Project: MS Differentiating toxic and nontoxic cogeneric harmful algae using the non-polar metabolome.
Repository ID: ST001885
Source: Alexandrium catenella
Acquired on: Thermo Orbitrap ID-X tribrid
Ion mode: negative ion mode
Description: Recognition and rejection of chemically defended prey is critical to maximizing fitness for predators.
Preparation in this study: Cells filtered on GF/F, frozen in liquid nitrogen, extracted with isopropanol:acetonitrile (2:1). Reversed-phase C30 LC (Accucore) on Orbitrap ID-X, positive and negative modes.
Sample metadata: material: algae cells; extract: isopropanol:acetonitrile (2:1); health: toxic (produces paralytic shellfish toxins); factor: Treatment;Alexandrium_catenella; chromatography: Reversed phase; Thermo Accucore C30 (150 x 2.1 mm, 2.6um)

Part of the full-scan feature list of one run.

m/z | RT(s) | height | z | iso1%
341.145 | 263 | 7.7e4 | - | -
593.082 | 263 | 7.7e4 | - | -
293.176 | 263 | 3.0e5 | 1 | 23
345.104 | 263 | 2.1e5 | - | -
852.585 | 263 | 2.1e5 | 1 | 58
525.454 | 263 | 1.5e5 | - | -
849.535 | 263 | 1.3e5 | - | -
351.008 | 263 | 1.0e5 | - | -
212.911 | 263 | 9.9e4 | - | -
1035.643 | 263 | 9.0e4 | 1 | 49
479.091 | 263 | 7.8e4 | - | -
564.463 | 264 | 2.8e5 | 1 | 43
725.532 | 264 | 2.8e5 | 1 | 48
743.532 | 264 | 2.2e5 | 1 | 60
719.452 | 264 | 2.1e5 | 1 | 49
1470.013 | 264 | 9.2e4 | - | -
836.581 | 264 | 2.6e5 | 1 | 55
667.472 | 264 | 9.2e4 | - | -
659.505 | 264 | 8.1e4 | - | -
821.534 | 264 | 8.0e4 | 1 | 83
955.559 | 264 | 7.6e4 | - | -
1167.987 | 265 | 1.6e5 | 1 | 83
1348.961 | 265 | 9.1e4 | - | -
660.501 | 265 | 3.1e5 | 1 | 64
772.522 | 265 | 2.6e5 | - | -
876.551 | 265 | 2.3e5 | 1 | 49
770.480 | 265 | 1.3e5 | - | -
883.493 | 265 | 9.5e4 | 1 | 63
766.505 | 265 | 9.4e4 | - | -
734.499 | 265 | 8.6e4 | - | -
676.492 | 265 | 8.5e4 | - | -
247.000 | 265 | 7.7e4 | - | -
1185.994 | 266 | 2.0e5 | 1 | 106
589.495 | 266 | 1.6e5 | - | -
910.590 | 266 | 1.1e5 | - | -
1043.560 | 266 | 1.1e5 | 1 | 97
915.546 | 266 | 1.9e5 | 1 | 67
636.277 | 266 | 1.7e5 | 1 | 30
800.552 | 266 | 1.4e5 | - | -
774.479 | 266 | 1.1e5 | - | -
513.020 | 266 | 9.7e4 | - | -
367.264 | 266 | 8.5e4 | - | -
449.023 | 266 | 8.0e4 | - | -
693.036 | 266 | 7.6e4 | - | -
815.506 | 267 | 3.7e5 | 1 | 54
985.519 | 267 | 2.8e5 | 1 | 67
746.488 | 267 | 2.3e5 | - | -
731.522 | 267 | 1.2e5 | - | -
180.989 | 267 | 9.0e4 | - | -
1213.985 | 268 | 1.8e5 | 1 | 81
767.532 | 268 | 1.6e5 | 1 | 47
706.435 | 268 | 1.3e5 | 1 | 47
736.550 | 268 | 1.0e5 | - | -
690.514 | 268 | 8.2e4 | - | -
1522.060 | 269 | 2.3e5 | 1 | 83
1548.076 | 269 | 2.3e5 | 1 | 94
688.425 | 269 | 1.8e5 | 1 | 50
728.514 | 269 | 1.5e5 | - | -
909.509 | 269 | 1.5e5 | 1 | 55
231.932 | 269 | 1.1e5 | - | -
762.529 | 269 | 1.1e5 | - | -
529.281 | 269 | 9.8e4 | - | -
1576.095 | 269 | 9.6e4 | 1 | 109
801.527 | 269 | 8.0e4 | - | -
837.529 | 269 | 3.1e5 | 1 | 44
485.274 | 269 | 2.9e5 | - | -
1193.667 | 269 | 1.0e5 | 1 | 79
170.833 | 269 | 9.8e4 | - | -
1603.112 | 269 | 8.8e4 | - | -
168.836 | 269 | 7.6e4 | - | -
819.530 | 270 | 3.6e5 | 1 | 49
863.545 | 270 | 3.2e5 | 1 | 77
689.511 | 270 | 1.5e5 | - | -
439.252 | 270 | 1.3e5 | - | -
666.404 | 270 | 3.6e5 | 1 | 32
602.455 | 270 | 3.5e5 | 1 | 54
1080.634 | 270 | 3.5e5 | 1 | 69
941.561 | 270 | 1.4e5 | 1 | 48
522.363 | 270 | 1.4e5 | - | -
1341.020 | 270 | 1.2e5 | 1 | 97
590.445 | 270 | 1.0e5 | - | -
959.626 | 270 | 8.8e4 | 1 | 77
843.561 | 270 | 8.5e4 | - | -
977.637 | 270 | 8.4e4 | - | -
649.614 | 270 | 8.0e4 | - | -
1155.987 | 271 | 3.9e5 | 1 | 73
771.451 | 271 | 2.7e5 | 1 | 50
159.975 | 271 | 1.8e5 | - | -
505.351 | 271 | 1.6e5 | - | -
674.464 | 271 | 1.2e5 | - | -
917.618 | 271 | 1.1e5 | - | -
963.603 | 271 | 1.0e5 | 1 | 72
737.498 | 271 | 1.0e5 | - | -
479.352 | 271 | 9.9e4 | - | -
731.558 | 271 | 9.5e4 | - | -
965.618 | 271 | 8.4e4 | - | -
1067.633 | 271 | 4.1e5 | 1 | 68
679.432 | 271 | 2.5e5 | 1 | 52
523.359 | 271 | 2.2e5 | - | -
1017.650 | 271 | 1.7e5 | 1 | 58
862.597 | 271 | 1.6e5 | 1 | 60
991.634 | 271 | 1.2e5 | 1 | 88
739.516 | 271 | 1.2e5 | - | -
549.359 | 271 | 1.1e5 | - | -
1393.996 | 271 | 9.4e4 | - | -
680.472 | 271 | 8.9e4 | - | -
933.539 | 272 | 1.7e5 | 1 | 87
1485.103 | 272 | 9.1e4 | 1 | 99
1178.955 | 273 | 3.0e5 | 1 | 86
875.553 | 273 | 1.5e5 | - | -
840.582 | 273 | 1.3e5 | 1 | 59
1701.259 | 273 | 1.2e5 | - | -
634.466 | 273 | 1.2e5 | - | -
631.458 | 273 | 9.9e4 | - | -
351.008 | 273 | 8.9e4 | - | -
579.027 | 273 | 8.4e4 | - | -
501.396 | 273 | 7.9e4 | - | -
845.545 | 273 | 2.9e5 | 1 | 43
675.465 | 273 | 2.9e5 | 1 | 42
815.514 | 273 | 1.4e5 | - | -
795.563 | 273 | 1.3e5 | 1 | 54
1008.601 | 273 | 1.3e5 | 1 | 57
971.554 | 273 | 1.0e5 | 1 | 66
1133.966 | 273 | 8.8e4 | 1 | 93
1297.944 | 274 | 1.4e5 | 1 | 83
239.060 | 274 | 1.0e5 | - | -
1030.599 | 274 | 7.7e4 | - | -
293.176 | 274 | 2.7e5 | - | -
761.494 | 274 | 2.3e5 | - | -
703.503 | 274 | 1.2e5 | - | -
781.519 | 275 | 2.8e5 | 1 | 42
1295.024 | 275 | 2.0e5 | 1 | 78
1601.166 | 275 | 1.9e5 | 1 | 78
683.477 | 275 | 1.2e5 | 1 | 45
769.468 | 275 | 1.1e5 | - | -
647.500 | 276 | 4.4e5 | 1 | 41
592.494 | 276 | 2.2e5 | 1 | 38
690.492 | 276 | 1.5e5 | 1 | 53
965.492 | 276 | 1.5e5 | 1 | 74
827.510 | 276 | 1.1e5 | 1 | 43
887.520 | 276 | 4.3e5 | 1 | 68
1502.086 | 276 | 2.8e5 | 1 | 85
826.567 | 276 | 2.1e5 | - | -
910.520 | 276 | 8.7e4 | - | -
497.025 | 276 | 7.8e4 | - | -
736.483 | 277 | 1.7e5 | 1 | 54
1839.189 | 277 | 1.3e5 | 1 | 115
949.534 | 277 | 1.3e5 | 1 | 45
576.499 | 277 | 1.1e5 | - | -
710.496 | 277 | 8.3e4 | - | -
981.524 | 277 | 7.7e4 | 1 | 73
807.483 | 278 | 4.0e5 | 1 | 47
790.532 | 278 | 2.2e5 | 1 | 39
612.476 | 278 | 1.5e5 | 1 | 40
408.991 | 278 | 8.4e4 | - | -
557.025 | 278 | 8.1e4 | - | -
798.610 | 278 | 3.9e5 | 1 | 49
1132.627 | 278 | 2.7e5 | 1 | 87
830.564 | 278 | 9.8e4 | - | -
578.479 | 279 | 2.3e5 | 1 | 39
827.572 | 279 | 1.9e5 | - | -
867.546 | 279 | 1.5e5 | 1 | 63
789.529 | 279 | 9.6e4 | - | -
727.496 | 279 | 9.2e4 | - | -
853.588 | 280 | 8.1e4 | - | -
788.495 | 280 | 1.7e5 | - | -
382.995 | 280 | 8.7e4 | - | -
1135.350 | 280 | 7.9e4 | - | -
849.574 | 281 | 2.4e5 | 1 | 46
1094.650 | 281 | 1.4e5 | 1 | 75
580.494 | 281 | 2.2e5 | - | -
780.521 | 281 | 1.8e5 | 1 | 41
798.512 | 281 | 1.4e5 | - | -
1320.032 | 281 | 1.1e5 | - | -
852.584 | 281 | 1.1e5 | - | -
738.417 | 281 | 1.0e5 | - | -
720.451 | 281 | 1.0e5 | 1 | 63
811.519 | 281 | 9.0e4 | 1 | 62
1182.003 | 281 | 9.0e4 | 1 | 71
1715.172 | 281 | 7.8e4 | - | -
703.527 | 282 | 2.7e5 | 1 | 52
1656.164 | 282 | 2.0e5 | 1 | 124
1029.597 | 282 | 1.4e5 | 1 | 85
640.625 | 282 | 8.1e4 | - | -
1347.055 | 283 | 2.0e5 | 1 | 89
173.435 | 283 | 1.8e5 | - | -
1184.018 | 283 | 1.7e5 | 1 | 69
748.514 | 283 | 1.6e5 | 1 | 55
1206.039 | 283 | 1.1e5 | 1 | 76
445.012 | 283 | 8.3e4 | - | -
969.524 | 283 | 8.2e4 | - | -
760.504 | 283 | 4.9e5 | 1 | 50
630.507 | 283 | 1.5e5 | 1 | 64
1213.029 | 283 | 1.5e5 | - | -
1170.003 | 283 | 1.4e5 | 1 | 85
748.446 | 283 | 1.4e5 | 1 | 67
1817.551 | 283 | 1.1e5 | 1 | 155
751.444 | 283 | 9.2e4 | - | -
338.988 | 283 | 8.5e4 | - | -
1234.031 | 283 | 8.2e4 | - | -
797.542 | 283 | 7.8e4 | - | -
236.996 | 283 | 7.8e4 | - | -
600.453 | 284 | 4.1e5 | 1 | 24
784.496 | 284 | 2.6e5 | 1 | 38
656.506 | 284 | 1.9e5 | 1 | 41
673.521 | 284 | 1.5e5 | - | -
1321.035 | 284 | 1.3e5 | - | -
628.512 | 284 | 1.2e5 | - | -
1765.951 | 284 | 1.2e5 | - | -
799.515 | 284 | 9.8e4 | - | -
1365.058 | 284 | 9.8e4 | - | -
1168.952 | 284 | 9.8e4 | 1 | 86
635.500 | 284 | 9.7e4 | - | -
731.521 | 284 | 9.3e4 | - | -
601.029 | 284 | 9.2e4 | - | -
742.530 | 284 | 9.2e4 | - | -
706.480 | 284 | 9.1e4 | - | -
716.564 | 284 | 2.3e5 | 1 | 61
1074.621 | 284 | 2.2e5 | 1 | 60
937.611 | 284 | 1.6e5 | - | -
896.699 | 284 | 1.2e5 | 1 | 75
742.505 | 284 | 1.0e5 | - | -
1373.071 | 284 | 9.7e4 | 1 | 108
767.531 | 284 | 9.2e4 | - | -
844.535 | 284 | 8.2e4 | - | -
862.524 | 284 | 8.1e4 | 1 | 81
247.000 | 284 | 7.7e4 | - | -
997.555 | 285 | 1.9e5 | 1 | 51
1025.549 | 285 | 1.0e5 | 1 | 54
668.440 | 285 | 7.9e4 | - | -
669.436 | 285 | 2.2e5 | 1 | 33
1097.879 | 285 | 1.6e5 | 1 | 68
837.535 | 285 | 1.3e5 | 1 | 48
401.005 | 285 | 8.3e4 | - | -
244.986 | 286 | 9.4e4 | - | -
242.987 | 286 | 9.3e4 | - | -
939.911 | 287 | 2.3e5 | 1 | 50
878.567 | 287 | 1.6e5 | 1 | 51
501.036 | 287 | 1.1e5 | - | -
332.998 | 287 | 1.0e5 | - | -
268.986 | 287 | 1.0e5 | - | -
863.551 | 287 | 9.3e4 | - | -
264.991 | 287 | 8.2e4 | - | -
609.451 | 287 | 8.1e4 | - | -
170.987 | 287 | 7.6e4 | - | -
815.604 | 288 | 2.5e5 | 1 | 59
677.480 | 288 | 2.3e5 | 1 | 43
514.460 | 288 | 2.3e5 | - | -
924.657 | 288 | 2.2e5 | 1 | 48
753.512 | 288 | 1.5e5 | - | -
867.545 | 288 | 1.1e5 | 1 | 73
855.537 | 288 | 9.5e4 | 1 | 43
681.506 | 288 | 9.0e4 | - | -
333.018 | 288 | 8.9e4 | - | -
501.000 | 288 | 8.4e4 | - | -
835.538 | 288 | 8.2e4 | - | -
335.013 | 288 | 8.0e4 | - | -
963.627 | 288 | 4.9e5 | 1 | 51
917.544 | 288 | 2.9e5 | 1 | 73
1078.682 | 288 | 1.7e5 | 1 | 90
975.955 | 288 | 1.5e5 | - | -
1205.776 | 288 | 1.1e5 | 1 | 82
627.465 | 288 | 1.0e5 | - | -
305.023 | 288 | 8.9e4 | - | -
341.145 | 288 | 8.9e4 | - | -
1031.614 | 288 | 8.7e4 | - | -
904.583 | 289 | 2.4e5 | 1 | 59
355.019 | 289 | 1.7e5 | - | -
259.002 | 289 | 1.6e5 | - | -
323.013 | 289 | 1.4e5 | - | -
437.023 | 289 | 1.3e5 | - | -
226.995 | 289 | 1.2e5 | - | -
820.317 | 289 | 1.2e5 | 1 | 61
276.992 | 289 | 1.1e5 | - | -
403.001 | 289 | 8.7e4 | - | -
433.048 | 289 | 8.6e4 | - | -
176.998 | 289 | 8.4e4 | - | -
856.579 | 289 | 1.4e5 | 1 | 56
591.471 | 289 | 9.9e4 | 1 | 35
213.015 | 289 | 8.7e4 | - | -
821.546 | 290 | 2.3e5 | 1 | 48
351.008 | 290 | 9.0e4 | - | -
704.508 | 290 | 2.9e5 | 1 | 42
637.461 | 290 | 2.1e5 | 1 | 39
212.911 | 290 | 1.8e5 | - | -
626.492 | 290 | 1.0e5 | 1 | 57
370.994 | 290 | 8.8e4 | - | -
513.457 | 291 | 1.1e5 | - | -
376.985 | 291 | 8.4e4 | - | -
248.961 | 291 | 4.2e5 | - | -
750.498 | 291 | 1.4e5 | 1 | 59
825.574 | 291 | 1.2e5 | 1 | 48
566.478 | 291 | 1.1e5 | - | -
703.496 | 292 | 1.8e5 | 1 | 42
950.673 | 292 | 9.7e4 | 1 | 56
902.567 | 292 | 8.3e4 | 1 | 80
561.036 | 292 | 8.0e4 | - | -
835.594 | 293 | 4.1e5 | 1 | 53
1035.643 | 293 | 2.9e5 | 1 | 62
326.988 | 293 | 8.0e4 | - | -
408.991 | 293 | 7.8e4 | - | -
677.515 | 293 | 8.1e4 | - | -
847.561 | 294 | 3.8e5 | 1 | 56
356.998 | 294 | 8.3e4 | - | -
773.534 | 295 | 2.2e5 | 1 | 46
997.555 | 295 | 1.8e5 | 1 | 67
1175.630 | 295 | 1.2e5 | - | -
1063.677 | 295 | 8.3e4 | 1 | 74
866.600 | 296 | 1.2e5 | 1 | 67
1206.862 | 296 | 3.5e5 | 1 | 63
967.508 | 296 | 2.4e5 | 1 | 70
1107.703 | 296 | 1.2e5 | 1 | 71
840.584 | 296 | 1.1e5 | 1 | 59
987.534 | 296 | 1.1e5 | 1 | 79
738.498 | 296 | 1.1e5 | 1 | 59
351.008 | 296 | 9.7e4 | - | -
1089.668 | 296 | 9.2e4 | 1 | 70
283.001 | 296 | 9.2e4 | - | -
529.031 | 296 | 8.4e4 | - | -
894.562 | 296 | 8.0e4 | - | -
369.035 | 296 | 7.7e4 | - | -
991.631 | 297 | 4.1e5 | 1 | 63
614.492 | 297 | 3.2e5 | 1 | 24
692.508 | 297 | 2.6e5 | 1 | 41
156.981 | 297 | 2.0e5 | - | -
200.859 | 297 | 7.9e4 | - | -
159.975 | 298 | 4.5e5 | - | -
1027.566 | 298 | 1.7e5 | 1 | 73
739.516 | 298 | 1.5e5 | 1 | 56
365.342 | 298 | 1.2e5 | - | -
1176.633 | 298 | 1.1e5 | - | -
1232.878 | 298 | 9.0e4 | 1 | 77
653.480 | 298 | 3.7e5 | 1 | 54
580.494 | 298 | 1.5e5 | 1 | 29
721.468 | 298 | 1.3e5 | - | -
927.551 | 298 | 1.1e5 | - | -
652.484 | 298 | 1.1e5 | - | -
845.546 | 298 | 9.5e4 | 1 | 46
803.545 | 299 | 3.7e5 | 1 | 38
593.082 | 299 | 1.2e5 | - | -
949.549 | 299 | 1.1e5 | 1 | 48
397.889 | 299 | 1.0e5 | - | -
384.935 | 299 | 9.8e4 | - | -
316.948 | 299 | 8.6e4 | - | -
214.994 | 299 | 8.4e4 | - | -
429.037 | 299 | 8.2e4 | - | -
765.531 | 299 | 7.8e4 | 1 | 54
787.550 | 300 | 2.6e5 | 1 | 56
1132.825 | 300 | 1.1e5 | 1 | 76
473.005 | 300 | 1.1e5 | - | -
957.524 | 300 | 1.0e5 | 1 | 69
308.998 | 300 | 1.4e5 | - | -
337.029 | 300 | 1.1e5 | - | -
523.486 | 301 | 4.9e5 | 1 | 34
637.461 | 301 | 1.6e5 | 1 | 33
353.004 | 302 | 9.7e4 | - | -
1151.762 | 302 | 7.9e4 | 1 | 92
809.499 | 303 | 9.5e4 | 1 | 40
775.550 | 303 | 2.2e5 | 1 | 52
695.521 | 303 | 1.4e5 | 1 | 40
919.538 | 303 | 1.2e5 | 1 | 62
351.008 | 303 | 1.1e5 | - | -
497.025 | 303 | 8.0e4 | - | -
851.550 | 304 | 2.9e5 | 1 | 54
999.534 | 304 | 1.5e5 | 1 | 89
358.994 | 304 | 1.2e5 | - | -
367.019 | 304 | 8.6e4 | - | -
1013.550 | 304 | 2.2e5 | 1 | 73
716.524 | 304 | 1.9e5 | 1 | 57
345.104 | 304 | 1.7e5 | - | -
419.032 | 304 | 1.2e5 | - | -
650.536 | 304 | 1.0e5 | - | -
988.710 | 304 | 9.3e4 | 1 | 51
1025.550 | 304 | 8.4e4 | 1 | 64
617.482 | 304 | 8.3e4 | - | -
637.010 | 304 | 7.9e4 | - | -
702.500 | 305 | 1.5e5 | - | -
867.545 | 305 | 1.0e5 | 1 | 54
771.484 | 305 | 2.9e5 | 1 | 55
797.615 | 305 | 1.4e5 | - | -
241.011 | 305 | 1.2e5 | - | -
921.575 | 305 | 8.0e4 | - | -
299.099 | 306 | 4.2e5 | 1 | 10
1005.683 | 306 | 1.9e5 | 1 | 86
465.018 | 306 | 1.1e5 | - | -
971.665 | 306 | 1.1e5 | - | -
485.005 | 306 | 7.9e4 | - | -
877.566 | 306 | 1.6e5 | 1 | 49
730.524 | 306 | 8.9e4 | - | -
662.536 | 308 | 1.4e5 | 1 | 35
972.715 | 308 | 9.2e4 | 1 | 81
368.999 | 308 | 9.1e4 | - | -
599.013 | 308 | 7.6e4 | - | -
580.494 | 308 | 2.7e5 | 1 | 39
729.512 | 308 | 2.4e5 | 1 | 52
639.484 | 308 | 2.1e5 | 1 | 49
204.989 | 308 | 1.3e5 | - | -
387.026 | 308 | 1.2e5 | - | -
1045.681 | 308 | 1.1e5 | 1 | 80
1242.280 | 308 | 9.7e4 | 1 | 46
